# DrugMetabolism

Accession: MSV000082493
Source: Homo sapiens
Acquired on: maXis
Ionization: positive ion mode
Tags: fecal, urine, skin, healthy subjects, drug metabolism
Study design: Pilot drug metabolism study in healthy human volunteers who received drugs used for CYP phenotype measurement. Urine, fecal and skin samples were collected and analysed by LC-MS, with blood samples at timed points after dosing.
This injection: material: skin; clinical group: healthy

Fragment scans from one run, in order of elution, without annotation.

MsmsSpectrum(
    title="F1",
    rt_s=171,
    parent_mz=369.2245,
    data={
    369.226: 10000,
    367.210: 3916,
    360.742: 78,
    352.231: 122,
    349.202: 158,
    349.083: 83,
    348.763: 78,
    337.104: 83,
    305.199: 144,
    273.159: 80,
    229.079: 91,
    199.068: 80,
    195.084: 80,
    188.044: 89
}
)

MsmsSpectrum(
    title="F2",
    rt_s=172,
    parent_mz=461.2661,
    data={
    459.262: 925,
    459.150: 888,
    276.163: 839,
    254.138: 1545,
    232.130: 1582,
    221.137: 2445,
    210.119: 3772,
    199.125: 876,
    188.100: 2749,
    177.109: 3821,
    166.088: 5874,
    144.073: 5669,
    133.082: 10000,
    89.055: 7144
}
)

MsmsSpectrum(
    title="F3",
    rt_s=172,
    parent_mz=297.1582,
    data={
    295.188: 10000,
    295.162: 7142,
    280.148: 2460,
    279.136: 8215,
    278.156: 3715,
    277.154: 7065,
    251.112: 2225,
    237.090: 2827,
    233.134: 1518,
    233.091: 1675,
    223.072: 4738,
    212.074: 1988,
    211.074: 2669,
    199.073: 1701
}
)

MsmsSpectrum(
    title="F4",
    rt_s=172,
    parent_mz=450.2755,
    data={
    447.242: 1609,
    408.273: 2091,
    373.812: 1072,
    265.162: 1528,
    243.149: 1849,
    188.101: 1770,
    178.114: 1260,
    177.110: 4639,
    155.097: 3325,
    144.076: 1234,
    133.083: 10000,
    124.077: 3325,
    123.950: 1260,
    89.055: 6675
}
)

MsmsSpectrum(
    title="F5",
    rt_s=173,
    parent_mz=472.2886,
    data={
    469.756: 1096,
    469.243: 1130,
    243.149: 966,
    221.138: 3745,
    199.124: 1699,
    190.118: 949,
    177.110: 5747,
    155.096: 2458,
    146.088: 914,
    134.086: 1070,
    133.082: 10000,
    124.077: 2010,
    102.063: 2321,
    89.054: 5278
}
)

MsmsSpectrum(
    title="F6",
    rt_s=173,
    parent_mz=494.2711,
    data={
    494.270: 10000,
    492.260: 235,
    491.760: 696,
    491.261: 1218,
    483.273: 323,
    435.235: 162,
    276.154: 284,
    232.129: 279,
    210.118: 255,
    191.032: 179,
    188.101: 270,
    166.087: 168,
    133.080: 253,
    89.057: 334
}
)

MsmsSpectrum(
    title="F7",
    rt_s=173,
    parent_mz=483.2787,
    data={
    481.259: 4871,
    480.263: 2178,
    463.246: 1948,
    276.148: 2350,
    221.138: 2637,
    210.120: 2607,
    199.123: 2637,
    188.101: 3208,
    177.110: 6133,
    175.096: 2120,
    166.087: 5273,
    144.073: 4011,
    133.082: 10000,
    89.055: 9312
}
)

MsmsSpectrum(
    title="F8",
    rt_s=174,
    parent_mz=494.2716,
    data={
    494.271: 10000,
    483.280: 836,
    243.152: 496,
    221.139: 2083,
    199.122: 1176,
    178.116: 475,
    177.110: 4065,
    155.097: 1615,
    146.089: 970,
    133.083: 5498,
    124.077: 1934,
    117.088: 616,
    102.064: 1721,
    89.055: 3733
}
)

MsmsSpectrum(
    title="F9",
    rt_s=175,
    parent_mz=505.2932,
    data={
    459.128: 1805,
    313.060: 8716,
    295.050: 10000,
    285.061: 3000,
    254.144: 2059,
    233.079: 3865,
    232.129: 2134,
    221.136: 2224,
    188.100: 2462,
    177.109: 1881,
    166.088: 2253,
    144.074: 4387,
    133.080: 3254,
    89.056: 2239
}
)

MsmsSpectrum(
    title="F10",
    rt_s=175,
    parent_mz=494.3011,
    data={
    459.133: 2098,
    311.080: 1835,
    305.030: 1923,
    303.028: 4109,
    301.096: 7109,
    283.086: 1835,
    267.054: 2152,
    233.081: 2786,
    221.140: 3420,
    199.123: 2505,
    177.110: 4851,
    155.098: 4973,
    133.083: 10000,
    89.056: 3916
}
)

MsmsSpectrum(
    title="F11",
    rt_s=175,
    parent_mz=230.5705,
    data={
    225.065: 1198,
    215.020: 2398,
    212.099: 551,
    207.052: 1957,
    197.011: 3087,
    181.038: 951,
    179.000: 2823,
    163.026: 1483,
    160.990: 958,
    150.060: 1597,
    149.056: 2212,
    145.016: 607,
    106.033: 827,
    105.029: 10000
}
)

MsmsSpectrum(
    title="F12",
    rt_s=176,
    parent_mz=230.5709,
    data={
    225.063: 995,
    215.021: 3044,
    207.053: 1613,
    197.010: 3415,
    181.038: 1202,
    180.002: 395,
    178.999: 2814,
    163.025: 2225,
    160.991: 1247,
    150.059: 1883,
    149.057: 2958,
    145.012: 909,
    106.034: 1202,
    105.029: 10000
}
)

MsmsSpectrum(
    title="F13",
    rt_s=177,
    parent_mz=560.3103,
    data={
    560.311: 10000,
    558.309: 428,
    557.299: 1041,
    549.319: 813,
    351.178: 503,
    243.147: 490,
    221.137: 809,
    199.124: 446,
    188.102: 507,
    177.111: 1180,
    155.095: 481,
    144.073: 464,
    133.081: 1570,
    89.054: 1089
}
)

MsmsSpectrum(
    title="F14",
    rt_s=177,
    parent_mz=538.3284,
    data={
    535.295: 1854,
    527.307: 1658,
    385.184: 1377,
    374.146: 1236,
    315.124: 1433,
    309.177: 1489,
    279.161: 1658,
    221.139: 2332,
    177.111: 4241,
    155.098: 4382,
    133.081: 10000,
    124.074: 1265,
    89.053: 8594,
    87.041: 1714
}
)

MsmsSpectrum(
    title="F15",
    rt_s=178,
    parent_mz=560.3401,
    data={
    557.824: 1420,
    549.815: 1168,
    385.198: 1879,
    351.208: 1006,
    351.174: 1391,
    337.106: 3816,
    221.140: 3801,
    199.123: 1124,
    177.110: 7426,
    155.097: 1835,
    146.088: 1509,
    133.083: 10000,
    102.063: 1036,
    89.054: 5724
}
)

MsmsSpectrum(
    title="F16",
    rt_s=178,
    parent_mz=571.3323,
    data={
    569.312: 2325,
    365.135: 10000,
    265.161: 1575,
    254.142: 2876,
    232.129: 3132,
    221.136: 3479,
    210.114: 4121,
    188.102: 3315,
    177.111: 5127,
    166.087: 3003,
    144.075: 4578,
    134.084: 1447,
    133.082: 6079,
    89.055: 4578
}
)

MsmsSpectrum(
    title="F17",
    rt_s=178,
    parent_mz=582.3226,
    data={
    582.322: 10000,
    580.346: 878,
    579.845: 721,
    579.322: 792,
    572.336: 635,
    571.327: 753,
    221.138: 733,
    199.122: 482,
    188.097: 537,
    177.109: 917,
    166.088: 509,
    133.082: 1716,
    131.067: 560,
    89.053: 572
}
)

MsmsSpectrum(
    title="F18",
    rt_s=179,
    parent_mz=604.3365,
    data={
    604.335: 10000,
    602.349: 397,
    601.852: 602,
    601.325: 614,
    600.805: 139,
    593.842: 213,
    593.335: 352,
    367.216: 151,
    365.139: 208,
    337.105: 139,
    232.126: 328,
    210.115: 328,
    166.088: 161,
    89.054: 291
}
)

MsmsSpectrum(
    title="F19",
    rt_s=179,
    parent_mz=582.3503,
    data={
    579.843: 1527,
    579.327: 1933,
    337.105: 2991,
    267.158: 3210,
    265.162: 1933,
    221.138: 2632,
    199.125: 2773,
    177.110: 10000,
    168.104: 1916,
    155.098: 2009,
    133.083: 7901,
    131.067: 1527,
    124.078: 2852,
    89.054: 4674
}
)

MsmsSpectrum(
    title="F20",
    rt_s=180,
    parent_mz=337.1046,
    data={
    337.104: 10000,
    335.183: 844,
    321.185: 100,
    320.211: 84,
    319.173: 108,
    196.103: 159,
    189.116: 86,
    179.067: 105,
    178.063: 299,
    161.132: 84,
    159.059: 105,
    159.042: 81,
    107.045: 121,
    85.059: 84
}
)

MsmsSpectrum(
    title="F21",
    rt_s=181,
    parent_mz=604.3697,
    data={
    602.355: 3687,
    601.324: 3185,
    365.134: 6985,
    337.104: 6144,
    322.677: 2850,
    311.222: 2850,
    309.189: 3130,
    277.096: 3856,
    199.124: 4582,
    177.111: 5252,
    133.082: 10000,
    102.065: 3352,
    89.054: 5307,
    80.049: 3800
}
)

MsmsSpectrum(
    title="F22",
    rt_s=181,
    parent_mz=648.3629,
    data={
    648.365: 9858,
    646.354: 643,
    645.891: 814,
    637.362: 567,
    337.106: 10000,
    335.183: 622,
    305.125: 540,
    233.077: 718,
    221.137: 889,
    199.125: 854,
    177.109: 1394,
    175.097: 506,
    133.082: 1852,
    89.055: 909
}
)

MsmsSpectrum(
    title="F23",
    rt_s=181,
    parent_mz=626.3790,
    data={
    624.033: 3020,
    623.872: 302,
    623.032: 10000,
    622.029: 778,
    559.017: 374,
    369.227: 1144,
    323.183: 306,
    265.164: 415,
    243.150: 330,
    221.135: 407,
    199.120: 592,
    177.107: 403,
    155.096: 515,
    133.082: 789
}
)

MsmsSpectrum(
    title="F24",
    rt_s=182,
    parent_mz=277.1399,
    data={
    277.141: 10000,
    275.085: 499,
    257.130: 577,
    237.088: 593,
    233.089: 609,
    229.087: 515,
    226.070: 562,
    195.084: 656,
    169.100: 609,
    157.062: 484,
    146.156: 499,
    146.064: 421,
    135.112: 515,
    105.028: 1123
}
)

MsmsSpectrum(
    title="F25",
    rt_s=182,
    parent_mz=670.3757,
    data={
    670.373: 10000,
    668.368: 969,
    667.902: 1951,
    400.213: 995,
    369.218: 1447,
    349.210: 1072,
    232.131: 1409,
    221.137: 1137,
    188.097: 1240,
    177.108: 1757,
    166.091: 840,
    133.084: 2727,
    89.055: 2041,
    81.029: 853
}
)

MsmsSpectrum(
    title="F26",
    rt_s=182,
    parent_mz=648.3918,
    data={
    409.236: 405,
    361.195: 335,
    350.203: 380,
    349.200: 1113,
    338.103: 651,
    337.104: 10000,
    335.130: 329,
    321.207: 354,
    265.166: 538,
    221.137: 525,
    199.122: 576,
    177.109: 607,
    133.082: 601,
    89.055: 1177
}
)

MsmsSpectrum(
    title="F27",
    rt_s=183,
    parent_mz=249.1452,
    data={
    249.144: 10000,
    245.102: 178,
    244.125: 145,
    223.093: 156,
    200.090: 211,
    192.108: 206,
    192.074: 150,
    191.100: 306,
    189.084: 145,
    159.150: 156,
    129.049: 707,
    119.045: 189,
    113.082: 178,
    99.039: 262
}
)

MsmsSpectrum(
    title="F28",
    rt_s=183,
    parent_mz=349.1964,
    data={
    349.197: 10000,
    347.165: 474,
    333.394: 450,
    293.210: 498,
    245.116: 936,
    231.017: 498,
    229.075: 415,
    193.081: 521,
    191.099: 450,
    184.928: 462,
    166.088: 569,
    163.112: 545,
    155.104: 509,
    146.058: 498
}
)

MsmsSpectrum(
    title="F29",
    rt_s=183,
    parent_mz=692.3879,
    data={
    692.388: 10000,
    690.398: 1423,
    689.906: 2048,
    681.894: 1074,
    367.210: 1128,
    365.151: 701,
    351.212: 931,
    349.193: 1511,
    335.186: 657,
    221.140: 1019,
    199.120: 1731,
    188.105: 1128,
    177.108: 2761,
    133.081: 1829
}
)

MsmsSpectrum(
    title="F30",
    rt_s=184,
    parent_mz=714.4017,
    data={
    714.400: 10000,
    712.407: 1289,
    711.921: 2230,
    613.325: 1154,
    370.231: 1788,
    369.229: 1923,
    367.211: 3135,
    365.195: 1520,
    351.219: 1615,
    331.202: 1096,
    177.109: 2230,
    143.067: 1423,
    123.118: 1058,
    89.052: 1443
}
)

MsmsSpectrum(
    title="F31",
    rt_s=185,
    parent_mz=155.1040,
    data={
    155.104: 10000,
    143.050: 794,
    141.025: 883,
    137.094: 3970,
    130.877: 794,
    127.104: 1323,
    119.080: 912,
    113.957: 706,
    109.099: 1177,
    101.057: 676,
    99.076: 706,
    95.080: 5767,
    85.025: 1265,
    83.080: 970
}
)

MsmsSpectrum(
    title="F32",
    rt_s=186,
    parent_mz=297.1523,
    data={
    297.150: 10000,
    280.141: 485,
    279.137: 1981,
    253.117: 715,
    237.089: 520,
    227.104: 491,
    225.088: 3281,
    144.090: 455,
    137.056: 1875,
    135.041: 1584,
    133.063: 1372,
    129.064: 426,
    107.044: 479,
    85.059: 497
}
)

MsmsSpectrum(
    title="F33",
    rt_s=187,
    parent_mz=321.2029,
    data={
    321.203: 10000,
    319.187: 1582,
    319.115: 1158,
    307.134: 476,
    305.142: 548,
    293.220: 465,
    226.104: 434,
    195.093: 320,
    188.083: 620,
    187.072: 434,
    180.179: 352,
    165.085: 300,
    136.999: 300,
    126.090: 310
}
)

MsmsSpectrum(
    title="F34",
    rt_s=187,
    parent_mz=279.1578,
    data={
    279.156: 10000,
    277.115: 367,
    271.112: 307,
    249.122: 575,
    235.082: 307,
    232.119: 347,
    219.146: 317,
    213.165: 317,
    211.786: 347,
    205.157: 377,
    189.074: 357,
    179.165: 298,
    178.086: 387,
    151.107: 288
}
)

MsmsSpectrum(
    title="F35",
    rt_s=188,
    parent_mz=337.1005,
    data={
    337.105: 10000,
    335.220: 337,
    335.184: 501,
    335.132: 355,
    323.124: 108,
    307.171: 90,
    267.237: 87,
    257.164: 85,
    245.120: 118,
    241.121: 87,
    207.086: 128,
    197.149: 90,
    176.070: 116,
    174.040: 92
}
)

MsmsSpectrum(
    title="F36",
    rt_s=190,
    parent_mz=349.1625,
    data={
    349.162: 10000,
    347.260: 175,
    347.219: 164,
    347.182: 1119,
    333.205: 920,
    333.172: 172,
    329.251: 222,
    329.185: 160,
    311.242: 409,
    310.151: 148,
    307.181: 187,
    275.197: 164,
    233.074: 222,
    105.074: 148
}
)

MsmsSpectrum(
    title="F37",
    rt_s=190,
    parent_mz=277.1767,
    data={
    277.175: 10000,
    261.193: 665,
    261.168: 585,
    248.125: 887,
    238.113: 625,
    225.078: 847,
    216.080: 565,
    185.077: 605,
    184.124: 565,
    180.109: 645,
    180.087: 645,
    171.093: 565,
    169.100: 605,
    105.029: 645
}
)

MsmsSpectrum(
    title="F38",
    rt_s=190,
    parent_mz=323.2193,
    data={
    323.218: 10000,
    321.205: 2280,
    321.171: 1200,
    307.155: 496,
    285.107: 392,
    278.208: 312,
    277.081: 344,
    251.195: 328,
    242.146: 312,
    233.079: 304,
    231.171: 320,
    188.086: 288,
    178.997: 376,
    125.090: 424
}
)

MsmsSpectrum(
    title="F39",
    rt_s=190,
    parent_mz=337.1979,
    data={
    337.198: 10000,
    335.185: 1139,
    321.172: 316,
    290.177: 408,
    278.095: 254,
    272.158: 331,
    245.137: 347,
    239.162: 254,
    235.126: 239,
    233.114: 262,
    161.096: 370,
    123.116: 269,
    123.035: 262,
    122.062: 293
}
)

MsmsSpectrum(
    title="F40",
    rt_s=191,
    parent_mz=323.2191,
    data={
    323.220: 10000,
    321.203: 5371,
    321.162: 1508,
    321.120: 747,
    307.184: 551,
    306.225: 511,
    291.144: 485,
    289.170: 564,
    184.065: 459,
    168.053: 721,
    167.139: 524,
    148.068: 432,
    123.079: 603,
    85.059: 642
}
)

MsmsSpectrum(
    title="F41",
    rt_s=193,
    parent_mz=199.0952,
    data={
    199.096: 10000,
    185.073: 349,
    184.071: 5215,
    170.051: 341,
    169.080: 943,
    169.048: 768,
    168.075: 4668,
    154.058: 117,
    153.052: 869,
    141.047: 117,
    139.070: 310,
    138.064: 235,
    125.055: 392,
    105.028: 125
}
)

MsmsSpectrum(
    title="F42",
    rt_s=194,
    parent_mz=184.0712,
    data={
    184.071: 10000,
    174.055: 272,
    172.976: 240,
    169.050: 1038,
    166.955: 232,
    163.117: 1014,
    162.079: 264,
    162.043: 224,
    159.967: 942,
    154.021: 695,
    145.103: 287,
    141.958: 623,
    141.051: 320,
    93.065: 391
}
)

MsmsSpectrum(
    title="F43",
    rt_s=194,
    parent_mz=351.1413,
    data={
    351.140: 2840,
    349.199: 10000,
    333.198: 467,
    332.183: 281,
    331.185: 256,
    296.261: 249,
    291.116: 614,
    287.198: 256,
    277.229: 256,
    207.062: 243,
    199.090: 320,
    181.048: 275,
    165.090: 307,
    147.114: 281
}
)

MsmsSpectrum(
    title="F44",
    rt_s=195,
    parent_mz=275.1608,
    data={
    275.160: 10000,
    273.191: 562,
    262.202: 562,
    251.080: 545,
    234.151: 595,
    226.087: 545,
    209.080: 612,
    202.103: 892,
    195.138: 793,
    149.139: 595,
    141.087: 694,
    139.115: 545,
    125.093: 843,
    119.080: 843
}
)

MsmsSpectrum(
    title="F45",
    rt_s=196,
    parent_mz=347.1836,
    data={
    347.183: 10000,
    328.219: 386,
    327.216: 468,
    310.207: 329,
    309.209: 427,
    293.210: 472,
    291.193: 341,
    285.182: 386,
    273.184: 443,
    267.196: 324,
    145.101: 263,
    145.036: 222,
    135.078: 210,
    131.084: 300
}
)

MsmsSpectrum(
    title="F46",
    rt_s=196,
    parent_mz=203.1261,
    data={
    196.103: 1865,
    193.092: 1413,
    192.091: 3279,
    191.084: 4125,
    191.057: 1978,
    185.128: 2656,
    182.074: 6159,
    178.091: 2091,
    151.050: 2148,
    149.089: 1526,
    149.010: 1865,
    143.031: 1582,
    139.073: 10000,
    129.067: 1639
}
)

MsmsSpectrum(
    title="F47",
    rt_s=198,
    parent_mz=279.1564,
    data={
    279.155: 10000,
    261.111: 421,
    245.152: 284,
    235.179: 410,
    234.198: 379,
    234.151: 463,
    233.151: 621,
    222.076: 379,
    217.147: 337,
    177.082: 284,
    171.075: 284,
    166.088: 295,
    147.077: 284,
    147.039: 305
}
)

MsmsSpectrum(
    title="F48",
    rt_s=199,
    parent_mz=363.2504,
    data={
    363.250: 10000,
    361.198: 1065,
    329.078: 320,
    315.132: 339,
    289.142: 339,
    287.105: 349,
    258.099: 490,
    251.152: 434,
    205.122: 302,
    197.187: 292,
    164.078: 575,
    163.074: 547,
    151.072: 302,
    86.090: 302
}
)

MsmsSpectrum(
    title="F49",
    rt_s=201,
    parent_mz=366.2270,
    data={
    366.225: 10000,
    364.248: 934,
    364.219: 1139,
    351.226: 398,
    349.234: 769,
    349.164: 385,
    347.198: 536,
    333.267: 385,
    327.103: 440,
    325.220: 508,
    323.150: 426,
    305.146: 440,
    220.104: 453,
    151.051: 385
}
)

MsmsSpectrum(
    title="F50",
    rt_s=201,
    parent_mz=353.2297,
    data={
    353.230: 10000,
    351.211: 1265,
    351.139: 106,
    335.222: 144,
    320.190: 130,
    289.185: 106,
    259.146: 96,
    243.137: 109,
    199.057: 99,
    150.135: 96,
    147.072: 109,
    145.096: 161,
    109.063: 109,
    79.051: 92
}
)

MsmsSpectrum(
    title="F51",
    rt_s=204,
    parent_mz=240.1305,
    data={
    164.076: 779,
    163.073: 10000,
    123.039: 163,
    117.087: 1013,
    105.029: 1974,
    99.075: 125
}
)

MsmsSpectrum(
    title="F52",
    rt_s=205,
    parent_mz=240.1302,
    data={
    164.077: 759,
    163.073: 10000,
    123.040: 204,
    117.087: 1235,
    106.033: 123,
    105.029: 2068,
    99.076: 123
}
)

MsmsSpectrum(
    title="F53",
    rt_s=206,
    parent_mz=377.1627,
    data={
    375.210: 564,
    295.082: 676,
    277.074: 270,
    275.161: 133,
    260.097: 193,
    259.099: 444,
    258.101: 10000,
    206.088: 425,
    197.082: 828,
    197.010: 155,
    179.002: 161,
    149.056: 349,
    145.068: 150,
    136.063: 212
}
)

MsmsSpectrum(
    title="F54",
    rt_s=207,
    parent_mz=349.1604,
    data={
    349.162: 10000,
    347.181: 2661,
    347.145: 1793,
    330.680: 555,
    329.250: 591,
    293.213: 814,
    261.150: 647,
    259.137: 536,
    233.078: 1072,
    199.125: 591,
    186.117: 629,
    161.101: 610,
    149.055: 980,
    109.062: 887
}
)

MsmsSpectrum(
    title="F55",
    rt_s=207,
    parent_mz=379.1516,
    data={
    379.152: 10000,
    377.192: 4812,
    363.178: 415,
    363.137: 441,
    361.211: 532,
    298.131: 389,
    292.104: 415,
    273.097: 415,
    245.077: 402,
    236.084: 389,
    211.142: 415,
    195.116: 532,
    167.067: 467,
    163.069: 753
}
)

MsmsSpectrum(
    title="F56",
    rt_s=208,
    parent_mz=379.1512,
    data={
    379.151: 4800,
    377.363: 592,
    377.194: 10000,
    377.149: 928,
    363.185: 560,
    360.266: 592,
    313.139: 672,
    301.108: 544,
    215.029: 672,
    198.995: 608,
    191.139: 672,
    149.054: 1008,
    125.088: 624,
    123.040: 528
}
)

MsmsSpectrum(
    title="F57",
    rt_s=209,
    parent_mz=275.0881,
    data={
    275.089: 10000,
    249.092: 427,
    245.093: 412,
    230.104: 518,
    199.137: 533,
    161.996: 427,
    157.082: 1525,
    146.044: 427,
    145.094: 442,
    133.099: 442,
    107.041: 427,
    106.043: 488,
    89.055: 472,
    83.080: 412
}
)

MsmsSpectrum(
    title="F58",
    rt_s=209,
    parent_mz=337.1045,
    data={
    337.105: 10000,
    335.218: 486,
    335.183: 282,
    319.190: 109,
    297.148: 245,
    282.121: 449,
    281.769: 105,
    281.116: 1876,
    255.103: 126,
    253.123: 136,
    243.103: 109,
    229.086: 139,
    173.037: 105,
    157.103: 129
}
)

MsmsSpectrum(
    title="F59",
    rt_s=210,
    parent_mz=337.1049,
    data={
    337.105: 10000,
    335.221: 1006,
    335.178: 640,
    305.149: 85,
    297.062: 91,
    286.155: 91,
    281.120: 179,
    218.120: 105,
    217.163: 142,
    201.085: 91,
    195.131: 82,
    162.137: 122,
    151.039: 91,
    107.045: 80
}
)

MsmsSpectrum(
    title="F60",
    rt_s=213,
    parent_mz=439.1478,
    data={
    439.149: 10000,
    437.260: 1321,
    437.182: 4324,
    398.730: 582,
    378.163: 645,
    377.157: 1556,
    317.109: 1195,
    297.159: 613,
    285.016: 755,
    235.131: 1242,
    234.079: 613,
    233.078: 2139,
    163.073: 865,
    133.099: 566
}
)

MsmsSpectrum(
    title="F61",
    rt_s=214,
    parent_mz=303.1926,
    data={
    303.193: 10000,
    301.230: 441,
    301.173: 312,
    301.103: 361,
    269.191: 256,
    265.167: 296,
    258.129: 240,
    231.847: 352,
    229.072: 232,
    215.148: 248,
    177.085: 232,
    159.080: 264,
    105.026: 401,
    101.055: 264
}
)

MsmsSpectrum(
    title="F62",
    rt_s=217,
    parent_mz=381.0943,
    data={
    381.098: 10000,
    379.249: 1753,
    379.206: 2208,
    346.287: 1396,
    323.155: 974,
    313.098: 1071,
    296.096: 1039,
    267.992: 1104,
    233.075: 3020,
    224.160: 1169,
    167.104: 1201,
    149.129: 1039,
    120.086: 942,
    105.066: 1980
}
)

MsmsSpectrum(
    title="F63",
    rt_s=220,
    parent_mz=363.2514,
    data={
    363.251: 10000,
    361.198: 221,
    361.159: 227,
    346.133: 201,
    325.164: 208,
    304.050: 208,
    289.110: 253,
    281.041: 195,
    279.099: 234,
    255.091: 227,
    243.094: 253,
    139.075: 214,
    130.991: 208,
    122.107: 188
}
)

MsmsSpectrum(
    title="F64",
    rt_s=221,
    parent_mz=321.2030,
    data={
    321.204: 10000,
    319.197: 833,
    319.151: 3794,
    306.175: 465,
    301.082: 490,
    274.212: 367,
    258.242: 331,
    258.152: 441,
    243.120: 416,
    215.026: 367,
    211.090: 379,
    135.109: 392,
    127.111: 392,
    121.032: 587
}
)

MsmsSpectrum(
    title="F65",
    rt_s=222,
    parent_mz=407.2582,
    data={
    407.253: 10000,
    405.259: 3123,
    391.246: 294,
    389.306: 389,
    389.242: 484,
    371.218: 285,
    355.145: 294,
    306.149: 304,
    209.108: 294,
    155.143: 370,
    139.045: 759,
    130.996: 304,
    127.051: 399,
    125.056: 351
}
)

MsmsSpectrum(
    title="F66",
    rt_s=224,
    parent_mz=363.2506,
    data={
    363.251: 10000,
    361.234: 250,
    361.201: 300,
    333.653: 137,
    322.249: 154,
    320.313: 142,
    309.169: 154,
    281.110: 133,
    234.174: 183,
    226.149: 146,
    211.075: 142,
    156.072: 137,
    127.034: 137,
    101.022: 146
}
)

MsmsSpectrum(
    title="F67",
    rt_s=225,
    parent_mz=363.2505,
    data={
    363.250: 10000,
    361.232: 1143,
    361.187: 820,
    361.152: 290,
    348.194: 257,
    316.099: 241,
    185.071: 257,
    167.063: 233,
    164.070: 394,
    163.068: 362,
    161.079: 362,
    149.055: 370,
    133.095: 266,
    120.078: 290
}
)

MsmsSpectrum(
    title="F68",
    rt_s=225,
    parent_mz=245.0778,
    data={
    245.077: 10000,
    239.106: 575,
    229.085: 632,
    226.126: 920,
    223.105: 776,
    201.106: 718,
    197.046: 747,
    191.135: 862,
    185.968: 575,
    185.092: 603,
    180.120: 920,
    153.093: 661,
    128.118: 804,
    115.996: 575
}
)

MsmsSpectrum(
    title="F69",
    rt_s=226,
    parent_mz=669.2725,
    data={
    669.272: 10000,
    667.404: 430,
    667.367: 349,
    667.312: 423,
    610.255: 536,
    609.251: 1700,
    550.234: 479,
    549.227: 1158,
    489.214: 374,
    429.177: 361,
    369.176: 542,
    353.103: 486,
    338.112: 454,
    337.106: 567
}
)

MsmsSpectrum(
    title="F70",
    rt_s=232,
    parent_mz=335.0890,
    data={
    335.089: 10000,
    333.204: 1774,
    333.170: 1283,
    319.206: 654,
    316.132: 513,
    315.235: 864,
    295.111: 432,
    289.213: 1423,
    281.130: 513,
    256.212: 595,
    150.062: 677,
    149.058: 1202,
    135.115: 443,
    123.039: 443
}
)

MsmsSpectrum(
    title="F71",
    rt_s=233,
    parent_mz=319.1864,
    data={
    319.186: 10000,
    317.207: 807,
    317.172: 709,
    306.192: 649,
    300.295: 945,
    299.200: 1102,
    282.243: 709,
    281.276: 728,
    245.224: 807,
    203.102: 1378,
    183.080: 728,
    177.060: 689,
    149.053: 886,
    148.118: 1122
}
)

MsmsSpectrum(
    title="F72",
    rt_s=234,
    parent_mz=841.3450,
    data={
    841.345: 10000,
    783.331: 248,
    782.324: 798,
    781.328: 2333,
    732.578: 226,
    722.350: 191,
    721.317: 936,
    662.279: 200,
    661.282: 403,
    512.176: 186,
    445.287: 182,
    287.175: 213,
    219.115: 244,
    131.073: 200
}
)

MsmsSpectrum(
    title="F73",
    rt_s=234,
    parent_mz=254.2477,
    data={
    241.033: 5000,
    237.145: 5000,
    235.175: 5371,
    235.139: 9265,
    231.077: 4447,
    224.229: 4261,
    218.006: 4261,
    217.157: 7409,
    163.070: 6856,
    155.103: 8523,
    150.911: 6114,
    131.086: 4633,
    127.108: 10000,
    119.078: 4818
}
)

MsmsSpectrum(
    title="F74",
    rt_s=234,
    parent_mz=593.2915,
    data={
    591.410: 8472,
    591.333: 1704,
    591.291: 1383,
    576.277: 3279,
    575.282: 10000,
    573.263: 1350,
    558.279: 852,
    557.273: 997,
    399.162: 933,
    398.193: 1222,
    369.195: 1350,
    353.172: 981,
    283.186: 868,
    257.078: 771
}
)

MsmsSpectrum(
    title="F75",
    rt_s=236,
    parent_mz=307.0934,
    data={
    307.093: 10000,
    305.181: 923,
    305.152: 1208,
    271.150: 527,
    258.088: 505,
    257.139: 659,
    216.052: 549,
    214.083: 681,
    189.086: 593,
    173.099: 681,
    159.830: 725,
    159.114: 505,
    149.129: 769,
    145.097: 549
}
)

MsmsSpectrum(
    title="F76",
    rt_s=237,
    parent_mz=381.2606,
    data={
    381.262: 10000,
    379.235: 565,
    379.113: 1215,
    363.209: 174,
    347.318: 202,
    345.215: 185,
    343.860: 235,
    265.135: 202,
    235.169: 168,
    225.108: 196,
    222.114: 174,
    163.146: 174,
    147.091: 174,
    111.077: 190
}
)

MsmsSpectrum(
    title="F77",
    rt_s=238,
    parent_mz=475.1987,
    data={
    473.260: 2886,
    473.216: 2925,
    472.274: 2292,
    455.299: 1818,
    415.188: 4982,
    341.098: 1976,
    293.173: 1897,
    233.090: 2649,
    193.084: 5809,
    163.069: 10000,
    149.056: 8618,
    149.022: 4743,
    123.114: 1938,
    117.088: 5099
}
)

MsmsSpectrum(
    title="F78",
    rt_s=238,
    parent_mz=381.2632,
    data={
    381.260: 10000,
    379.249: 803,
    379.116: 4241,
    365.256: 457,
    345.210: 717,
    337.225: 569,
    265.142: 433,
    241.136: 717,
    155.103: 445,
    149.058: 1050,
    141.087: 433,
    127.109: 556,
    99.040: 433,
    87.069: 420
}
)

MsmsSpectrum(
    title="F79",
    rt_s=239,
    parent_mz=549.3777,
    data={
    549.375: 10000,
    547.374: 3435,
    547.221: 263,
    546.359: 644,
    546.299: 340,
    489.323: 381,
    432.278: 257,
    431.265: 464,
    363.212: 221,
    338.115: 432,
    337.105: 2981,
    295.099: 227,
    233.075: 252,
    177.116: 232
}
)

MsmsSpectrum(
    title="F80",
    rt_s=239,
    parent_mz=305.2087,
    data={
    305.209: 10000,
    303.320: 351,
    303.191: 667,
    303.161: 684,
    303.121: 1158,
    303.095: 342,
    293.169: 289,
    286.271: 649,
    196.055: 342,
    190.124: 298,
    187.052: 316,
    175.146: 325,
    130.043: 298,
    124.119: 289
}
)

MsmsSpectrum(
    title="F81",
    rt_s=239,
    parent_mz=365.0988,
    data={
    365.102: 10000,
    363.256: 611,
    363.220: 1260,
    363.193: 714,
    313.077: 480,
    311.123: 649,
    255.062: 507,
    241.142: 571,
    237.058: 467,
    209.053: 611,
    197.079: 480,
    188.048: 520,
    180.988: 3039,
    165.039: 493
}
)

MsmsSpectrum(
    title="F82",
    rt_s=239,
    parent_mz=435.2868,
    data={
    435.285: 10000,
    433.280: 654,
    418.277: 746,
    417.272: 3262,
    415.211: 356,
    399.263: 323,
    299.169: 231,
    207.065: 304,
    181.153: 264,
    147.080: 304,
    143.102: 231,
    139.047: 257,
    135.075: 271,
    121.033: 884
}
)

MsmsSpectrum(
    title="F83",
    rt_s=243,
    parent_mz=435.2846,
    data={
    435.284: 10000,
    433.292: 682,
    433.254: 718,
    419.278: 210,
    418.280: 671,
    417.278: 2803,
    417.220: 210,
    279.239: 369,
    263.160: 210,
    239.141: 277,
    167.105: 277,
    159.114: 236,
    139.046: 282,
    121.038: 559
}
)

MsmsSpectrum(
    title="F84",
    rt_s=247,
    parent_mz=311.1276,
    data={
    311.128: 10000,
    295.223: 1742,
    294.210: 1770,
    293.210: 2360,
    291.199: 2444,
    278.223: 1854,
    277.212: 1938,
    249.221: 5981,
    229.073: 1293,
    211.134: 1798,
    155.104: 1349,
    142.934: 1405,
    141.124: 1686,
    127.109: 1489
}
)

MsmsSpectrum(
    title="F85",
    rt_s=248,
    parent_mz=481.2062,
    data={
    481.204: 10000,
    479.304: 1124,
    449.314: 781,
    421.181: 1866,
    399.206: 1238,
    334.095: 1466,
    293.221: 952,
    291.125: 705,
    283.175: 800,
    249.087: 781,
    185.076: 1028,
    181.082: 952,
    153.127: 724,
    121.036: 1162
}
)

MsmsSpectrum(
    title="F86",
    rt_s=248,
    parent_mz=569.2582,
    data={
    569.255: 10000,
    567.225: 1398,
    501.230: 1155,
    386.651: 1033,
    385.232: 1064,
    337.111: 2401,
    334.098: 1702,
    299.154: 1033,
    269.141: 1033,
    262.118: 1094,
    253.144: 1246,
    251.126: 1064,
    197.191: 1581,
    90.060: 1155
}
)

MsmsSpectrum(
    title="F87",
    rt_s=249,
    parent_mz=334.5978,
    data={
    285.065: 495,
    273.073: 479,
    267.054: 513,
    249.043: 513,
    215.022: 587,
    197.011: 773,
    179.000: 792,
    160.989: 759,
    151.065: 361,
    150.060: 3847,
    149.056: 10000,
    149.021: 198,
    106.033: 285,
    105.029: 2533
}
)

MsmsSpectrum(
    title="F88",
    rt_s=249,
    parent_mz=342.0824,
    data={
    342.080: 2167,
    340.115: 1218,
    284.030: 1407,
    283.025: 10000,
    281.032: 908,
    267.017: 861,
    265.014: 1931,
    239.000: 1718,
    212.982: 797,
    182.972: 1055,
    163.072: 1213,
    149.056: 9307,
    106.033: 671,
    105.028: 7632
}
)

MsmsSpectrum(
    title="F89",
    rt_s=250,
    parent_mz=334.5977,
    data={
    326.167: 133,
    286.066: 182,
    285.065: 590,
    273.076: 336,
    267.054: 801,
    215.021: 562,
    197.012: 842,
    178.999: 891,
    160.986: 527,
    151.064: 475,
    150.060: 3604,
    149.056: 10000,
    106.032: 258,
    105.028: 2643
}
)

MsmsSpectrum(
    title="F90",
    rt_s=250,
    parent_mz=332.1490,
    data={
    267.056: 109,
    197.010: 101,
    150.060: 1047,
    149.057: 10000,
    105.029: 488
}
)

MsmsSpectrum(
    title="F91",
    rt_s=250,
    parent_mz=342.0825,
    data={
    342.082: 1537,
    340.114: 624,
    285.026: 668,
    284.029: 1617,
    283.026: 9731,
    267.018: 591,
    265.015: 2303,
    238.998: 1489,
    182.972: 580,
    163.072: 1208,
    150.058: 734,
    149.057: 10000,
    106.033: 825,
    105.029: 8789
}
)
